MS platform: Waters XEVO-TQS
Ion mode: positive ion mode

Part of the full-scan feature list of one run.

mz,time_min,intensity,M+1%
180.506,8.25,7.3e6,-
120.918,8.25,6.4e6,-
120.662,8.25,5.0e6,-
256.673,8.25,4.3e6,-
74.642,8.27,1.3e7,-
74.450,8.27,9.2e6,-
181.146,8.29,5.9e6,-
181.275,8.29,5.0e6,-
195.100,8.29,4.3e6,-
75.154,8.30,1.2e7,-
180.826,8.30,7.5e6,-
191.835,8.30,4.6e6,-
288.867,8.30,4.0e6,-
162.521,8.34,1.8e7,-
130.326,8.34,1.1e7,-
180.954,8.34,8.6e6,-
138.839,8.34,5.0e6,-
312.677,8.34,4.9e6,-
120.534,8.34,4.7e6,-
102.932,8.34,4.2e6,-
148.824,8.35,1.3e7,-
146.648,8.35,9.9e6,-
191.259,8.35,6.4e6,-
90.579,8.35,4.2e6,-
121.046,8.37,5.3e6,-
90.771,8.37,4.5e6,-
59.345,8.39,7.3e6,-
189.915,8.39,4.1e6,-
130.646,8.40,2.5e7,-
130.966,8.40,2.4e7,-
226.782,8.40,4.2e6,-
131.030,8.42,2.2e7,-
162.905,8.42,2.1e7,-
131.159,8.42,2.0e7,-
146.584,8.42,9.8e6,-
180.570,8.42,7.3e6,-
217.181,8.44,4.6e6,-
133.015,8.44,3.9e6,-
74.962,8.45,1.5e7,-
74.578,8.45,1.2e7,-
190.107,8.45,4.5e6,-
191.003,8.47,1.2e7,-
149.272,8.47,5.5e6,-
121.174,8.49,5.4e6,-
226.846,8.49,4.3e6,-
146.840,8.52,1.1e7,-
174.490,8.52,6.5e6,-
138.455,8.52,4.0e6,-
191.771,8.54,5.3e6,-
190.299,8.57,4.8e6,-
74.386,8.62,5.3e6,-
256.801,8.62,4.0e6,-
175.322,8.67,4.1e6,-
192.219,8.76,4.1e6,-
173.210,8.77,4.0e6,-
173.594,8.81,4.2e6,-
116.885,8.82,3.9e6,-
191.131,9.14,1.1e7,-
256.993,9.46,4.0e6,-
